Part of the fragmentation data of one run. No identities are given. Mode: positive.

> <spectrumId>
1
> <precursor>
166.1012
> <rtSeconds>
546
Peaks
82.027 ... 437 | 125.081 ... 999

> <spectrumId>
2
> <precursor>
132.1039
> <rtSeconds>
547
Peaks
86.095 ... 999 | 114.088 ... 96 | 115.961 ... 243 | 116.000 ... 400 | 126.957 ... 226 | 132.104 ... 783

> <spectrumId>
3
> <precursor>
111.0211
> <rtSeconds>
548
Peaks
92.952 ... 177 | 98.876 ... 376 | 100.014 ... 646 | 107.014 ... 999

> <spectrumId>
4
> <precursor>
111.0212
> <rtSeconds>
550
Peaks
88.003 ... 999

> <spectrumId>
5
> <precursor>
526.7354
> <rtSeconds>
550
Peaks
142.955 ... 168 | 183.215 ... 240 | 190.901 ... 999 | 208.912 ... 240 | 308.891 ... 308 | 314.156 ... 146 | 339.332 ... 217 | 360.970 ... 143
376.078 ... 180 | 403.316 ... 320 | 447.359 ... 117 | 453.386 ... 188 | 493.421 ... 180 | 523.593 ... 180

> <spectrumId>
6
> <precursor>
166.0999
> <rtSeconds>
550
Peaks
80.950 ... 169 | 108.046 ... 95 | 121.078 ... 206 | 123.092 ... 124 | 124.087 ... 271 | 125.092 ... 138 | 148.093 ... 148 | 166.096 ... 999

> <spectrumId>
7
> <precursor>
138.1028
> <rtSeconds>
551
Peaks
137.084 ... 164 | 137.098 ... 261 | 138.062 ... 124 | 138.105 ... 999 | 138.155 ... 253

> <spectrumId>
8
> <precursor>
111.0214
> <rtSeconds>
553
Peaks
110.071 ... 999 | 111.065 ... 574 | 111.091 ... 690 | 111.250 ... 75

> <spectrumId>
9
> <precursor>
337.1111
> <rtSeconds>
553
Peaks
81.069 ... 49 | 151.095 ... 119 | 169.025 ... 143 | 169.071 ... 71 | 184.893 ... 132 | 198.081 ... 119 | 277.115 ... 103 | 297.060 ... 101
302.050 ... 83 | 309.207 ... 194 | 318.297 ... 168 | 335.164 ... 277 | 335.257 ... 150 | 337.106 ... 999

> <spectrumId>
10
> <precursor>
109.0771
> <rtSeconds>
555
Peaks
99.514 ... 500 | 109.074 ... 999

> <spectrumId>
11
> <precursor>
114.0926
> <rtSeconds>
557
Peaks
114.073 ... 142 | 114.093 ... 999

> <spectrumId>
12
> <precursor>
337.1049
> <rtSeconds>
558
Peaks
214.225 ... 862 | 222.097 ... 235 | 238.100 ... 676 | 303.010 ... 578 | 314.005 ... 999 | 335.168 ... 656

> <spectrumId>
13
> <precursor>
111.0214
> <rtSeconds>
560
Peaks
108.019 ... 999

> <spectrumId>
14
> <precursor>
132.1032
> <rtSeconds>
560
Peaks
86.097 ... 239 | 99.890 ... 90 | 99.946 ... 157 | 132.104 ... 999

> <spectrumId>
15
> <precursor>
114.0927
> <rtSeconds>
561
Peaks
113.072 ... 147 | 114.090 ... 999 | 114.166 ... 30

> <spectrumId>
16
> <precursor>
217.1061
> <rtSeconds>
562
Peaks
172.070 ... 82 | 217.105 ... 999

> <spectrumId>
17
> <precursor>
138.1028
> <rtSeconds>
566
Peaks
137.056 ... 195 | 137.070 ... 198 | 137.112 ... 172 | 138.100 ... 999

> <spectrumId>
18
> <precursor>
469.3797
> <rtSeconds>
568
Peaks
158.964 ... 126 | 195.071 ... 155 | 340.837 ... 84 | 384.272 ... 130 | 399.176 ... 108 | 420.792 ... 71 | 427.001 ... 89 | 433.454 ... 44
467.279 ... 131 | 467.372 ... 60 | 469.375 ... 999

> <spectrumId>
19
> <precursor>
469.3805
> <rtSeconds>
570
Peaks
104.972 ... 89 | 132.991 ... 83 | 182.856 ... 79 | 182.972 ... 116 | 225.055 ... 61 | 287.175 ... 104 | 300.895 ... 94 | 300.994 ... 61
312.115 ... 68 | 388.151 ... 72 | 406.886 ... 87 | 430.331 ... 76 | 452.381 ... 72 | 469.381 ... 999

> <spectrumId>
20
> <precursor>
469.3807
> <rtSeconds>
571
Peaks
107.972 ... 76 | 112.110 ... 119 | 189.004 ... 145 | 190.122 ... 123 | 208.107 ... 67 | 285.077 ... 85 | 286.833 ... 72 | 288.327 ... 49
293.094 ... 82 | 304.098 ... 70 | 314.854 ... 60 | 316.125 ... 96 | 328.920 ... 68 | 469.377 ... 999

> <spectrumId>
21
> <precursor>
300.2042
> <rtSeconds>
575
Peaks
80.937 ... 222 | 97.030 ... 157 | 133.078 ... 185 | 136.135 ... 48 | 176.033 ... 161 | 226.101 ... 172 | 277.711 ... 39 | 283.170 ... 999
283.217 ... 126 | 283.999 ... 52 | 284.183 ... 255 | 284.699 ... 28 | 297.283 ... 37 | 298.202 ... 170

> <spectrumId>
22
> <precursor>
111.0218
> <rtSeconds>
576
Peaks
88.999 ... 999

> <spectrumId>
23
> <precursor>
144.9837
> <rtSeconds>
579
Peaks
103.954 ... 164 | 121.967 ... 999 | 122.007 ... 116 | 123.964 ... 236 | 131.961 ... 56 | 144.981 ... 748

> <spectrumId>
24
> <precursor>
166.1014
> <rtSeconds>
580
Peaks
109.079 ... 172 | 124.103 ... 157 | 152.863 ... 34 | 166.097 ... 999

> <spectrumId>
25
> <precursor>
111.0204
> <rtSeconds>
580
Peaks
99.512 ... 873 | 108.514 ... 999 | 109.514 ... 873

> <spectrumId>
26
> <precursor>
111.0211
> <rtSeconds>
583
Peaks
108.847 ... 999

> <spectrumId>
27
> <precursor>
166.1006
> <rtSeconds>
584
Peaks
124.085 ... 468 | 125.078 ... 195 | 126.064 ... 342 | 166.098 ... 999

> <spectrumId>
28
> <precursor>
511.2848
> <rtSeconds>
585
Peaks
90.977 ... 101 | 132.985 ... 107 | 142.940 ... 999 | 147.118 ... 144 | 160.947 ... 248 | 248.088 ... 115 | 274.882 ... 104 | 282.275 ... 93
341.174 ... 110 | 360.774 ... 146 | 381.786 ... 100 | 469.378 ... 183 | 509.491 ... 89 | 511.277 ... 435

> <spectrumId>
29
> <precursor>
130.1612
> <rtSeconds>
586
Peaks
129.099 ... 177 | 130.061 ... 161 | 130.143 ... 274 | 130.162 ... 999

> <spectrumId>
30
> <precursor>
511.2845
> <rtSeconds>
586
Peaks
142.939 ... 999 | 153.061 ... 91 | 160.956 ... 122 | 186.998 ... 87 | 208.894 ... 104 | 226.956 ... 124 | 315.101 ... 82 | 323.164 ... 91
359.154 ... 129 | 430.084 ... 106 | 451.322 ... 83 | 509.005 ... 80 | 509.495 ... 136 | 511.286 ... 255

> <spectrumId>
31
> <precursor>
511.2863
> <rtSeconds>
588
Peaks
142.939 ... 999 | 256.231 ... 60 | 272.985 ... 85 | 275.980 ... 61 | 300.786 ... 36 | 340.830 ... 51 | 343.060 ... 73 | 344.238 ... 74
463.839 ... 104 | 483.771 ... 61 | 493.456 ... 39 | 509.348 ... 79 | 509.509 ... 107 | 511.283 ... 187

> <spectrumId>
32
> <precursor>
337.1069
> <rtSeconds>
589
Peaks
80.949 ... 88 | 128.033 ... 233 | 181.078 ... 223 | 208.911 ... 200 | 223.882 ... 108 | 281.101 ... 60 | 337.107 ... 999

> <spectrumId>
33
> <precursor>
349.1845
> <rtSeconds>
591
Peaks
153.057 ... 105 | 156.918 ... 119 | 347.213 ... 57 | 349.183 ... 999

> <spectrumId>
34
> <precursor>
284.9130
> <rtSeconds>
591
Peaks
80.947 ... 457 | 90.970 ... 264 | 140.992 ... 46 | 163.158 ... 236 | 216.925 ... 999 | 222.180 ... 141 | 235.918 ... 271 | 242.122 ... 253
244.892 ... 225 | 256.896 ... 257 | 257.147 ... 165 | 267.137 ... 440

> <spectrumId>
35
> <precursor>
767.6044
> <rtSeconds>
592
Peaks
115.076 ... 47 | 175.130 ... 51 | 191.177 ... 62 | 311.300 ... 81 | 320.693 ... 55 | 409.273 ... 61 | 594.059 ... 74 | 611.408 ... 70
690.924 ... 50 | 758.468 ... 48 | 764.516 ... 97 | 765.537 ... 45 | 766.055 ... 52 | 767.599 ... 999

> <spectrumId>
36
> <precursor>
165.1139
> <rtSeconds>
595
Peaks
106.027 ... 227 | 124.034 ... 273 | 124.088 ... 256 | 148.085 ... 123 | 149.083 ... 184 | 165.111 ... 999

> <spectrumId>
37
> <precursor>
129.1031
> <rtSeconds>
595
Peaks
88.071 ... 223 | 129.103 ... 999

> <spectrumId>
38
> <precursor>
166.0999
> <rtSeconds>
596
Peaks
124.087 ... 425 | 125.071 ... 83 | 125.083 ... 66 | 148.086 ... 47 | 149.061 ... 83 | 166.101 ... 999

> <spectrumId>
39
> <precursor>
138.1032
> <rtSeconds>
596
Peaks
97.076 ... 354 | 138.102 ... 999

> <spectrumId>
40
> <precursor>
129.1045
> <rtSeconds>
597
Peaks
113.031 ... 56 | 129.103 ... 999

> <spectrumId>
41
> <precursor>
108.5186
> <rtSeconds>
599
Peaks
78.929 ... 127 | 87.003 ... 196 | 88.022 ... 19 | 89.009 ... 208 | 89.963 ... 159 | 90.946 ... 267 | 91.011 ... 220 | 91.023 ... 138
96.010 ... 228 | 97.009 ... 180 | 98.012 ... 999 | 98.112 ... 32 | 100.013 ... 327 | 107.017 ... 156

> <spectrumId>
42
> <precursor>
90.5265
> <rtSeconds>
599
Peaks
79.017 ... 748 | 88.023 ... 999 | 88.933 ... 14 | 88.992 ... 18

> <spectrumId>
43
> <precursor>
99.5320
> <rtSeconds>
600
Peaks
74.955 ... 48 | 77.996 ... 50 | 79.019 ... 171 | 85.939 ... 28 | 87.005 ... 319 | 88.023 ... 999 | 90.017 ... 43 | 90.946 ... 32
91.028 ... 82 | 96.009 ... 39 | 97.005 ... 36 | 97.029 ... 592 | 98.011 ... 97

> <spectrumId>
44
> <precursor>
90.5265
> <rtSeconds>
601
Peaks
79.016 ... 257 | 79.911 ... 49 | 88.023 ... 999

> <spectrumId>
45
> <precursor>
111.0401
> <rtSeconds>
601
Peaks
74.972 ... 157 | 79.017 ... 115 | 82.997 ... 97 | 87.005 ... 790 | 88.022 ... 429 | 90.959 ... 75 | 91.007 ... 134 | 92.948 ... 83
96.011 ... 482 | 97.010 ... 156 | 97.030 ... 356 | 99.013 ... 999 | 100.012 ... 83 | 109.023 ... 153

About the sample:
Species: Homo sapiens
Instrument: maXis
Extract: ethanol-water 1:1
Clinical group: healthy
Method: C18 reverse phase, ESI positive, maXis
Material: facial skin swab
Dataset: Shiseido skin samples
